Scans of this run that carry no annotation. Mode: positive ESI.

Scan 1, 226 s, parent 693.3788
[59.0618,4]
[301.1378,6]
[301.1463,4]
[302.1491,8]
[303.1470,4]
[413.2627,9]
[414.2730,28]
[415.2716,14]
[415.2876,7]
[693.3865,100]

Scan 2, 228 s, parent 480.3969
[88.1127,44]
[89.1153,21]
[167.9929,17]
[281.0480,6]
[414.2678,6]
[427.3585,6]
[445.3689,26]
[462.2490,7]
[463.4128,4]
[480.3933,100]

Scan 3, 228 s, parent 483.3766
[59.0619,5]
[89.0612,5]
[133.0836,6]
[177.1113,6]
[340.2088,7]
[348.7148,4]
[459.2614,4]
[466.3507,10]
[474.8611,50]
[483.3751,100]

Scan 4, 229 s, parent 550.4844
[184.0757,5]
[204.9837,7]
[318.1182,9]
[391.3626,6]
[490.2612,46]
[497.4345,7]
[515.4417,22]
[533.1573,10]
[533.4587,100]
[550.4906,27]

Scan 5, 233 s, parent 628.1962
[223.0631,27]
[266.9985,20]
[281.0509,21]
[341.0185,19]
[355.0702,90]
[371.1015,100]
[429.0890,17]
[445.1208,32]
[593.1567,10]
[628.1953,60]

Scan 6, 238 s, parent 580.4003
[119.0842,26]
[184.0728,14]
[301.1402,100]
[302.1441,100]
[325.1164,14]
[473.1740,10]
[562.4816,16]
[562.5046,16]
[563.3773,78]
[580.3956,25]

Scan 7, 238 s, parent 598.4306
[405.3732,100]
[527.4745,5]
[545.3825,15]
[545.3998,7]
[545.4936,13]
[563.0786,5]
[563.5055,19]
[581.4047,11]
[581.5132,27]
[598.4366,97]

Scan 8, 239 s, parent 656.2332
[177.1315,5]
[266.1748,5]
[266.1837,5]
[371.1125,7]
[583.2594,11]
[639.2918,6]
[639.3137,15]
[639.3324,10]
[639.3711,10]
[656.2295,100]

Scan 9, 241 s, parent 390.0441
[111.0400,16]
[149.0221,34]
[279.1568,16]
[297.2861,12]
[311.2876,16]
[372.2243,10]
[372.3113,30]
[372.3265,31]
[373.2585,14]
[373.3182,100]

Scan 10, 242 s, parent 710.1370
[135.0594,30]
[197.0742,11]
[197.0854,5]
[537.0183,100]
[599.0372,75]
[615.0380,10]
[615.0700,31]
[650.1192,13]
[675.0735,6]
[710.1354,80]

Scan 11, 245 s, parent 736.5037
[59.0624,2]
[329.0045,3]
[408.3223,2]
[413.2698,13]
[603.4578,2]
[676.1917,3]
[676.2064,3]
[695.3780,3]
[701.5775,4]
[736.5112,100]

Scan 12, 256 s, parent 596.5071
[133.0846,3]
[263.2397,3]
[515.4860,4]
[525.4669,5]
[533.4888,3]
[543.4763,15]
[561.4873,38]
[579.3852,2]
[579.4897,48]
[596.5111,100]

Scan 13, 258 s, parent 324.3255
[86.1007,2]
[149.0235,13]
[205.0901,3]
[278.3040,1]
[279.0883,1]
[279.1620,12]
[306.2317,1]
[307.1166,2]
[307.1902,2]
[324.3269,100]

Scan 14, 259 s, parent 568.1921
[223.0626,9]
[237.0822,27]
[281.0514,47]
[355.0704,61]
[371.1017,90]
[415.0328,15]
[431.0992,9]
[503.1080,45]
[519.1392,78]
[568.1920,100]

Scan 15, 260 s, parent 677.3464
[59.0627,11]
[174.1285,4]
[184.0738,9]
[579.5440,14]
[617.1700,26]
[617.2017,5]
[617.2260,4]
[617.3925,4]
[617.4274,17]
[677.3456,100]

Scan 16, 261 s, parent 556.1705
[207.0380,36]
[223.0625,70]
[266.9994,19]
[281.0519,100]
[297.0829,46]
[299.0644,13]
[355.0707,95]
[371.0950,50]
[371.1123,26]
[539.3778,16]

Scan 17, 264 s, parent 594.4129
[119.0850,28]
[523.4697,32]
[559.4675,76]
[559.4849,55]
[577.2440,31]
[577.3722,46]
[577.3916,100]
[577.4348,25]
[577.4743,61]
[577.4958,30]

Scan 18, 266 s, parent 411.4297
[59.0637,8]
[88.1124,100]
[150.0258,9]
[151.0257,10]
[263.0381,14]
[324.3290,14]
[379.3534,9]
[393.3336,14]
[394.2929,48]
[411.4329,79]

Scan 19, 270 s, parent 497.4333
[59.0624,13]
[377.1272,15]
[377.2937,14]
[415.2836,9]
[436.3212,9]
[437.3156,62]
[479.4475,4]
[480.4041,5]
[480.4491,7]
[497.4362,100]

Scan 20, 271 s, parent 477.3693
[59.0622,29]
[279.1242,6]
[305.0267,4]
[335.1737,10]
[361.0978,9]
[361.1169,5]
[417.1552,11]
[417.1729,6]
[436.3242,11]
[477.3752,100]

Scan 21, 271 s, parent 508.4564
[89.0607,8]
[118.1275,8]
[169.1924,3]
[197.2225,3]
[239.1552,7]
[341.0685,5]
[490.4567,4]
[491.3950,20]
[491.4272,85]
[508.4586,100]

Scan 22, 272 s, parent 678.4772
[88.1118,1]
[291.2317,6]
[335.2560,3]
[339.3431,6]
[340.3521,5]
[341.0908,3]
[341.1089,1]
[429.0946,2]
[661.4561,7]
[678.4745,100]

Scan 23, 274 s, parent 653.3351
[189.0304,3]
[211.0476,4]
[245.0963,3]
[353.1847,11]
[383.1932,2]
[391.1173,2]
[447.1753,12]
[612.4655,3]
[636.3644,2]
[653.3344,100]

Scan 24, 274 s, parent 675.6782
[184.0727,100]
[185.0766,26]
[285.1679,26]
[321.3194,14]
[338.3449,90]
[397.2943,54]
[616.1649,9]
[657.4995,8]
[658.5308,11]
[675.6788,63]

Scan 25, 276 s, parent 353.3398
[74.0981,58]
[75.0996,12]
[149.1413,18]
[177.1637,38]
[202.9221,51]
[270.1184,12]
[303.3099,100]
[312.3197,51]

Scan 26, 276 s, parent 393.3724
[109.1007,14]
[149.0223,100]
[150.0261,86]
[151.0276,48]
[167.0352,10]
[168.0362,11]
[169.0391,12]
[280.1569,10]
[281.1653,8]
[393.3745,49]

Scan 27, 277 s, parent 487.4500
[59.0614,52]
[97.0741,16]
[161.1302,12]
[406.3511,10]
[427.2374,20]
[427.2608,20]
[431.1366,5]
[469.3711,59]
[470.3859,15]
[487.4459,100]

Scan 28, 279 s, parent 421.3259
[71.0905,3]
[127.1535,3]
[128.1568,4]
[149.0255,7]
[150.0254,10]
[214.9473,3]
[275.1590,5]
[386.3363,6]
[404.3401,6]
[421.3317,100]

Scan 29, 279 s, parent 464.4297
[74.0993,34]
[149.0226,7]
[417.3076,14]
[419.3167,22]
[429.2469,47]
[447.0911,8]
[447.3319,9]
[447.3993,100]
[447.4337,9]
[464.4276,62]

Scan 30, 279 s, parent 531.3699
[59.0631,12]
[293.1018,6]
[471.3484,3]
[531.3716,100]

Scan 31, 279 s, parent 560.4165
[88.1142,38]
[525.8978,7]
[560.4166,100]

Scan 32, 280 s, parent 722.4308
[102.1278,22]
[509.1850,4]
[565.2416,4]
[621.3106,77]
[722.4249,100]

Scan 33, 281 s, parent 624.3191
[280.1150,2]
[337.1828,2]
[455.1264,4]
[456.1341,3]
[510.1863,2]
[511.1902,8]
[512.1948,14]
[567.2584,5]
[568.2513,13]
[624.3189,100]

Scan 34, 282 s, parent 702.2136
[223.0637,15]
[281.0510,18]
[297.0813,11]
[341.0168,28]
[355.0699,62]
[371.1012,65]
[429.0880,48]
[445.1193,46]
[667.1716,16]
[702.2128,100]

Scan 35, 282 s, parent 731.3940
[111.0910,39]
[184.0708,7]
[414.2954,11]
[621.2901,3]
[643.2816,5]
[696.5730,4]
[713.4656,5]
[713.4945,12]
[714.5712,7]
[731.3950,100]

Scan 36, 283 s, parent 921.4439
[301.1411,15]
[643.2906,100]
[921.4447,69]

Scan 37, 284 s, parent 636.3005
[335.1679,7]
[509.1784,16]
[565.2613,21]
[621.3087,100]

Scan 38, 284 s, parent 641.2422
[511.1923,10]
[512.1951,14]
[567.2540,7]
[568.2557,13]
[623.3172,11]
[624.3216,100]

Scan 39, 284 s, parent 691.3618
[71.0616,18]
[125.0066,1]
[184.0713,14]
[301.1372,2]
[413.2620,5]
[576.5079,1]
[628.4390,1]
[691.3661,100]

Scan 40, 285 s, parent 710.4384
[88.1134,100]
[89.1150,28]
[621.2945,5]
[622.3225,11]
[708.1328,5]

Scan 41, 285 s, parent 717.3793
[97.0762,29]
[184.0753,12]
[621.3385,2]
[643.2783,4]
[644.3133,6]
[659.2744,8]
[682.5098,9]
[700.3573,2]
[700.3685,5]
[717.3773,100]

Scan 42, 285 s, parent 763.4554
[143.1171,15]
[143.1536,100]
[621.3049,13]
[622.4912,4]
[643.2915,13]
[703.3016,35]
[721.3187,5]
[763.4537,76]

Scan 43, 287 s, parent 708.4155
[88.1135,30]
[706.1554,2]
[708.4144,100]

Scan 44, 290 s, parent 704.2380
[343.0172,37]
[355.0691,66]
[357.0693,89]
[371.1020,73]
[372.1040,44]
[373.0999,93]
[431.0874,86]
[445.1188,39]
[447.1185,100]
[669.1770,61]

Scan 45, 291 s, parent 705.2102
[356.0706,11]
[357.0713,12]
[372.1021,12]
[373.1016,13]
[374.1033,11]
[432.0911,9]
[447.1152,9]
[448.1205,13]
[670.1716,12]
[705.2132,100]

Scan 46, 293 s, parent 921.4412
[301.1409,23]
[643.2924,100]
[921.4433,81]

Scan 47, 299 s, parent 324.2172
[111.0439,4]
[149.0232,87]
[179.1090,15]
[205.0819,44]
[205.1077,22]
[223.1054,17]
[279.0822,13]
[279.1611,100]

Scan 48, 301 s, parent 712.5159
[59.0614,2]
[88.1112,2]
[133.0809,1]
[677.5126,2]
[695.5798,8]
[712.5115,100]

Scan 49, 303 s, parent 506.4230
[74.0954,1]
[88.1131,32]
[174.1289,5]
[377.1791,6]
[446.3715,6]
[448.3686,5]
[471.3071,4]
[488.4493,7]
[489.3169,7]
[506.4173,100]

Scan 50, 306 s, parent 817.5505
[163.1107,5]
[219.1731,9]
[503.2927,4]
[576.2634,13]
[632.3325,19]
[688.4001,38]
[697.5135,4]
[744.4607,16]
[800.5265,7]
[817.5456,100]

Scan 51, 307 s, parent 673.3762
[222.0854,12]
[416.0571,32]
[656.4541,50]
[673.3797,100]

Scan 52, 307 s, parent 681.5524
[335.1761,2]
[468.4864,3]
[498.4896,13]
[509.1769,2]
[565.2486,4]
[621.3091,8]
[621.3532,3]
[622.4747,26]
[664.4558,4]
[681.5513,100]

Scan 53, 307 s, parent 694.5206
[280.2611,3]
[416.2695,4]
[474.4748,4]
[492.4818,8]
[579.5327,62]
[664.9702,2]
[664.9972,6]
[694.5197,100]

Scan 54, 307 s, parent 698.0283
[514.4607,68]
[515.4661,9]
[638.4498,100]
[639.4568,19]
[695.3062,3]
[698.0303,7]

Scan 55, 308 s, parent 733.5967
[184.0725,23]
[455.3237,7]
[675.5403,100]
[733.5925,33]

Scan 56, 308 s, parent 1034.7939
[413.2706,14]
[638.4849,3]
[643.2711,14]
[643.2961,7]
[697.5328,100]
[698.5468,14]
[1034.7886,59]

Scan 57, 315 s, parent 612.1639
[207.0323,11]
[223.0621,23]
[266.9998,6]
[281.0504,100]
[297.0828,65]
[299.0605,10]
[355.0688,74]
[373.0830,8]
[595.1375,28]
[612.1641,82]

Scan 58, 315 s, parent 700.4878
[146.9866,1]
[184.0721,11]
[495.4781,1]
[517.4216,6]
[517.4426,1]
[602.5329,1]
[640.1559,1]
[641.4097,12]
[683.5526,1]
[700.4969,100]

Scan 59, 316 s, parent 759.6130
[184.0726,22]
[701.5583,100]
[759.6107,22]

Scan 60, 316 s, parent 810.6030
[184.0740,37]
[185.0730,4]
[752.5162,7]
[752.5530,6]
[792.5800,100]
[792.6371,15]

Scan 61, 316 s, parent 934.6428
[471.2397,5]
[527.3024,9]
[581.2275,4]
[619.2822,3]
[637.3008,5]
[675.3518,4]
[693.3605,12]
[749.4296,19]
[805.4930,5]
[934.6335,100]

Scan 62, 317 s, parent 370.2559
[83.0896,3]
[118.9229,4]
[162.9456,19]
[222.0195,8]
[262.2539,14]
[335.3234,5]
[353.2383,5]
[353.3396,13]
[361.2579,22]
[370.2554,100]

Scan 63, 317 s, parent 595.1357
[159.0805,6]
[223.0528,7]
[223.0625,13]
[267.0001,7]
[281.0487,100]
[297.0815,43]
[317.1179,20]
[355.0702,64]
[444.3132,14]
[457.9998,19]

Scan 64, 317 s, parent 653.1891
[59.0621,100]

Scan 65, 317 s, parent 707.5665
[317.1136,1]
[429.2404,2]
[494.4898,1]
[500.4871,2]
[524.5036,13]
[634.3333,2]
[648.4953,18]
[648.5421,1]
[707.5643,100]

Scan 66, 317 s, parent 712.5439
[184.0705,20]
[503.0989,5]
[503.1307,6]
[529.4940,6]
[540.4734,8]
[664.4633,11]
[677.2256,11]
[695.5026,9]
[701.5615,70]
[712.5380,100]

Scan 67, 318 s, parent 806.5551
[184.0732,14]
[650.4611,2]
[660.4633,2]
[661.4713,26]
[665.4806,3]
[706.4640,3]
[724.5388,4]
[747.4915,2]
[748.5499,5]
[806.5588,100]

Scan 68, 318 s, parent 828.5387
[184.0729,35]
[683.4501,9]
[810.5952,100]

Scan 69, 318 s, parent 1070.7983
[712.5399,4]
[723.5193,4]
[723.5662,9]
[1070.8110,100]

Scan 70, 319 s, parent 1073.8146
[540.4833,13]
[664.4748,7]
[723.5195,15]
[723.5468,100]
[724.5103,5]
[724.5524,9]
[1073.8278,53]

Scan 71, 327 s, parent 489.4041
[59.0644,11]
[400.9810,4]
[431.3608,5]
[489.4048,100]

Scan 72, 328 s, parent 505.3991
[59.0619,22]
[149.0186,2]
[165.0846,1]
[167.0699,1]
[341.0129,3]
[487.3609,5]
[505.3976,100]

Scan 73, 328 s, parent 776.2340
[281.0509,21]
[297.0814,8]
[341.0169,18]
[355.0695,44]
[371.1012,49]
[429.0883,26]
[445.1192,29]
[503.1071,20]
[741.1937,23]
[776.2310,100]

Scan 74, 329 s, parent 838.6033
[184.0713,11]
[780.5488,100]
[838.6055,36]

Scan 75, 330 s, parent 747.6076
[184.0716,30]
[301.1395,31]
[469.3694,20]
[689.5587,49]
[729.5894,5]
[730.5352,3]
[742.5379,2]
[747.5983,100]

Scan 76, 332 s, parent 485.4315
[59.0636,25]
[432.4325,8]
[450.3853,14]
[450.4287,3]
[450.4506,8]
[467.2880,6]
[467.3292,8]
[467.3521,11]
[485.4262,100]

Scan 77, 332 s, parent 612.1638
[207.0313,9]
[223.0640,17]
[266.9969,4]
[281.0507,57]
[297.0836,21]
[299.0592,10]
[355.0710,58]
[371.1007,12]
[595.1373,30]
[612.1644,100]

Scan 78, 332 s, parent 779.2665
[355.0688,44]
[356.0714,61]
[357.0630,73]
[358.0680,37]
[371.1028,47]
[372.0998,65]
[373.0995,63]
[374.0996,45]
[447.1194,41]
[744.1917,100]

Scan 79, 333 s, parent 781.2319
[184.0729,100]
[357.0693,23]
[358.0684,19]
[372.1059,16]
[373.1021,31]
[374.1005,26]
[375.0954,15]
[432.0931,17]
[448.1149,17]
[746.1919,48]

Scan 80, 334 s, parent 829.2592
[71.0620,13]
[184.0734,37]
[601.2769,9]
[752.5381,9]
[770.4909,11]
[810.6018,41]
[811.5790,40]
[811.6074,100]
[812.5025,15]
[829.2663,47]

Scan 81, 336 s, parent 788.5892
[184.0738,11]
[730.5383,100]
[788.5914,28]

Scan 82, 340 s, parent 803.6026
[219.1745,100]
[220.1776,82]
[221.1807,22]
[620.4719,3]
[730.4678,6]
[744.4618,5]
[786.5339,37]

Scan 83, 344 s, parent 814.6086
[184.0728,11]
[756.5543,100]
[814.6024,35]

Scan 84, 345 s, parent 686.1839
[223.0625,7]
[266.9979,11]
[281.0528,18]
[297.0786,6]
[341.0216,8]
[355.0699,65]
[371.1025,60]
[429.0844,13]
[445.1180,6]
[686.1819,100]

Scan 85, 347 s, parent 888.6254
[184.0723,10]
[830.5673,100]
[888.6200,28]

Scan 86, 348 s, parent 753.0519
[184.0729,33]
[542.4884,15]
[619.4734,12]
[666.4814,31]
[703.5750,67]
[725.5564,100]
[726.5647,5]
[727.5466,6]
[743.4669,14]
[753.0484,22]

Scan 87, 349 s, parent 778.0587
[184.0706,57]
[355.0713,41]
[372.1126,32]
[573.4998,36]
[595.4713,82]
[719.4532,57]
[719.4749,58]
[725.5673,33]
[743.1891,44]
[756.5756,100]

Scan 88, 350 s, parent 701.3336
[184.0700,100]
[683.5596,8]
[683.5808,8]

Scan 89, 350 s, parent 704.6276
[125.0000,7]
[184.0729,100]
[185.0759,47]
[686.5700,16]
[702.3311,7]

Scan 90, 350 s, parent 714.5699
[184.0727,31]
[520.5184,4]
[542.4839,9]
[542.5134,4]
[573.4866,100]
[666.4833,34]
[703.5742,93]

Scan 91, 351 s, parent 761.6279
[184.0728,19]
[703.5745,100]
[761.6270,24]

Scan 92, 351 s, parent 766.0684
[184.0728,44]
[543.4869,21]
[583.4609,26]
[666.4709,22]
[703.5820,71]
[707.5421,40]
[725.5541,100]
[726.5682,48]
[727.5692,33]
[766.0609,31]

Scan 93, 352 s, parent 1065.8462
[184.0753,12]
[542.4844,3]
[666.4709,6]
[666.4955,3]
[703.5753,100]
[725.5609,54]
[1065.8553,38]

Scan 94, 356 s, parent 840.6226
[184.0730,11]
[782.5713,100]
[840.6218,26]

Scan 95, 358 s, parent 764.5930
[184.0729,16]
[337.2733,8]
[623.5060,100]
[706.5381,20]

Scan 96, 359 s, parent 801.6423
[184.0732,21]
[203.1447,3]
[219.1742,100]
[618.5156,5]
[742.5259,3]
[784.5300,18]
[801.6428,95]

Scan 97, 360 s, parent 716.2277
[184.0723,82]
[237.0779,47]
[355.0658,23]
[371.1069,83]
[429.0930,100]
[445.1210,33]
[574.4841,35]
[575.4963,29]
[698.5524,93]
[716.2346,58]

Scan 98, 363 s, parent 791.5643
[184.0729,11]
[369.3477,5]
[370.3567,5]
[404.3909,4]
[650.5270,5]
[732.5546,10]
[733.5534,100]
[754.5389,4]

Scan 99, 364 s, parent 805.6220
[184.0724,27]
[622.4906,6]
[746.4833,6]
[746.5156,1]
[782.5708,2]
[787.6122,1]
[803.0755,1]
[803.9667,1]
[804.0160,2]
[805.6165,100]

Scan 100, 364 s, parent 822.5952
[184.0733,16]
[764.5585,43]
[822.5962,100]

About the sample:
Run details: method: positive mode QTOF; run type: pooled QC
Dataset: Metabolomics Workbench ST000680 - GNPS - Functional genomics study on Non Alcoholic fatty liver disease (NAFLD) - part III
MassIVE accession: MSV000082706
